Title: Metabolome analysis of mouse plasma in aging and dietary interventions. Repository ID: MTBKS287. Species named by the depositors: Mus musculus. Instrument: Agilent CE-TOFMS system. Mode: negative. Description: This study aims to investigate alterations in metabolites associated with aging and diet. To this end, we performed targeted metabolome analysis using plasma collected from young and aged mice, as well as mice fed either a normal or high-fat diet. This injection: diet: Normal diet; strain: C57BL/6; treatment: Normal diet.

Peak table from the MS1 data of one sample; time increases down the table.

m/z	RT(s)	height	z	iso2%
60.672	952	3.4e3	-	-
89.028	952	2.0e3	-	-
60.441	953	4.4e3	-	-
121.535	953	1.7e3	-	-
60.121	954	8.9e3	-	-
92.234	954	3.9e3	-	-
120.946	954	2.5e3	-	-
61.208	954	2.2e3	-	-
121.291	954	2.1e3	-	-
120.460	955	4.2e3	-	-
92.314	955	2.8e3	-	-
61.254	955	2.3e3	-	-
60.148	956	7.1e3	-	-
120.210	956	6.4e3	-	-
124.035	956	2.0e3	-	-
60.093	957	1.0e4	-	-
60.428	957	4.5e3	-	-
123.990	957	1.7e3	-	-
120.754	958	3.1e3	-	-
121.169	958	2.5e3	-	-
92.447	959	2.2e3	-	-
92.509	959	1.8e3	-	-
118.590	959	1.8e3	-	-
682.021	959	1.5e3	1	-
118.679	960	1.8e3	-	-
61.609	960	1.7e3	-	-
121.137	960	2.8e3	-	-
60.904	960	2.6e3	-	-
118.933	960	1.9e3	-	-
118.812	962	1.7e3	-	-
60.211	962	6.1e3	-	-
60.781	963	3.1e3	-	-
121.201	963	2.3e3	-	-
194.984	963	1.8e3	-	-
96.974	963	1.8e3	-	-
92.269	964	3.5e3	-	-
194.989	964	2.1e3	-	-
682.029	964	1.6e3	-	-
61.263	964	2.2e3	-	-
137.047	964	2.0e3	-	-
118.084	964	2.0e3	-	-
118.984	964	1.7e3	-	-
58.758	965	4.2e3	-	-
58.518	966	2.8e3	-	-
118.958	966	1.7e3	-	-
58.967	966	4.3e3	-	-
60.763	966	3.0e3	-	-
61.236	966	2.3e3	-	-
92.547	966	1.7e3	-	-
92.191	967	4.0e3	-	-
120.613	967	3.5e3	-	-
89.028	967	1.8e3	-	-
118.729	968	1.9e3	-	-
106.025	968	1.7e3	-	-
163.027	968	1.5e3	-	-
121.932	969	1.6e3	-	-
60.854	970	2.8e3	-	-
120.709	970	3.2e3	-	-
137.043	970	2.1e3	-	-
121.496	970	1.7e3	-	-
59.979	971	1.5e4	-	-
120.952	971	2.6e3	-	-
124.035	971	1.9e3	-	-
89.024	972	1.7e3	-	-
59.868	972	9.0e3	-	-
120.568	972	3.8e3	-	-
167.019	972	3.5e3	-	-
124.031	972	1.9e3	-	-
60.117	973	9.0e3	-	-
120.792	973	2.8e3	-	-
62.025	973	2.2e3	-	-
60.994	974	1.7e4	-	-
179.015	974	3.8e3	-	-
121.176	974	2.4e3	-	-
118.578	974	1.9e3	-	-
144.996	974	1.8e3	-	-
123.994	974	1.8e3	-	-
118.933	974	1.7e3	-	-
92.133	975	9.4e3	-	-
118.375	975	1.9e3	-	-
59.842	976	9.3e3	-	-
60.184	976	6.7e3	-	-
94.018	976	3.6e3	-	-
60.817	976	2.9e3	-	-
61.236	976	2.3e3	-	-
150.048	976	1.7e3	-	-
60.202	976	6.3e3	-	-
61.112	976	2.7e3	-	-
59.950	977	7.4e3	-	-
121.278	978	2.3e3	-	-
119.975	978	6.8e3	-	-
60.673	978	3.2e3	-	-
121.393	978	2.1e3	-	-
119.942	979	7.3e3	-	-
120.945	979	2.4e3	-	-
119.516	980	1.7e4	-	-
61.194	980	2.3e3	-	-
121.329	980	2.2e3	-	-
121.586	980	1.7e3	-	-
118.363	980	1.9e3	-	-
91.037	980	1.5e3	-	-
60.994	981	1.7e4	-	-
92.162	981	5.1e3	-	-
92.380	981	2.6e3	-	-
61.418	981	1.9e3	-	-
61.163	982	2.5e3	-	-
682.021	982	1.9e3	-	-
119.561	982	1.6e4	-	-
58.740	982	4.4e3	-	-
61.090	982	3.0e3	-	-
60.899	982	2.5e3	-	-
60.148	983	7.3e3	-	-
60.627	983	3.3e3	-	-
60.858	983	2.8e3	-	-
61.381	985	2.0e3	-	-
118.451	985	1.9e3	-	-
118.933	985	1.8e3	-	-
193.100	986	1.1e4	-	-
118.129	986	1.9e3	-	-
121.515	986	1.8e3	-	-
119.898	986	7.4e3	-	-
58.767	986	4.3e3	-	-
92.162	987	4.8e3	-	-
121.381	987	1.9e3	-	-
118.895	987	1.6e3	-	-
120.210	988	6.3e3	-	-
92.268	988	3.3e3	-	-
89.028	988	1.6e3	-	-
61.664	988	1.6e3	-	-
120.626	988	3.3e3	-	-
123.989	988	2.1e3	-	-
118.167	988	2.0e3	-	-
124.035	988	1.9e3	-	-
92.581	990	1.7e3	-	-
92.247	991	3.7e3	-	-
61.454	991	1.7e3	-	-
119.516	992	1.8e4	-	-
59.608	992	1.6e4	-	-
60.274	992	5.4e3	-	-
61.135	992	2.5e3	-	-
58.856	992	4.1e3	-	-
60.527	992	3.9e3	-	-
92.133	993	9.9e3	-	-
92.218	993	4.1e3	-	-
60.320	994	5.1e3	-	-
58.798	994	4.1e3	-	-
121.342	994	2.1e3	-	-
59.724	994	1.2e4	-	-
146.044	994	3.3e3	-	-
118.312	994	2.1e3	-	-
118.476	994	1.9e3	-	-
118.958	994	1.7e3	-	-
60.347	995	4.8e3	-	-
294.982	996	1.5e3	-	-
119.924	996	7.0e3	-	-
60.654	996	3.2e3	-	-
61.090	996	3.1e3	-	-
62.027	996	2.3e3	-	-
60.994	997	1.8e4	-	-
122.037	997	2.9e3	-	-
58.499	997	2.5e3	-	-
121.284	997	2.1e3	-	-
149.046	998	1.1e4	-	-
120.173	998	7.4e3	-	-
120.715	998	3.3e3	-	-
121.419	998	1.8e3	-	-
89.024	999	1.7e3	-	-
60.166	1000	6.9e3	-	-
60.464	1000	4.1e3	-	-
60.509	1000	3.9e3	-	-
118.527	1000	1.8e3	-	-
60.365	1001	5.0e3	-	-
682.021	1001	1.7e3	-	-
120.472	1001	4.2e3	-	-
121.381	1003	2.0e3	-	-
60.663	1003	3.3e3	-	-
123.989	1003	1.8e3	-	-
92.313	1004	2.9e3	-	-
62.024	1004	2.2e3	-	-
60.998	1005	1.8e4	-	-
118.003	1005	1.9e3	-	-
124.035	1006	1.9e3	-	-
61.609	1006	1.7e3	-	-
152.059	1007	1.8e3	-	-
119.715	1008	1.2e4	-	-
92.409	1008	2.6e3	-	-
118.641	1008	1.8e3	-	-
121.695	1009	1.5e3	-	-
92.314	1009	2.9e3	-	-
92.537	1009	1.7e3	-	-
195.047	1010	3.1e3	-	-
118.211	1010	2.0e3	-	-
61.108	1011	2.9e3	-	-
121.278	1011	2.1e3	-	-
122.975	1011	2.9e3	-	-
60.917	1011	2.7e3	-	-
60.121	1012	8.9e3	-	-
120.581	1012	3.8e3	-	-
389.105	1012	2.5e3	-	-
124.040	1012	1.8e3	-	-
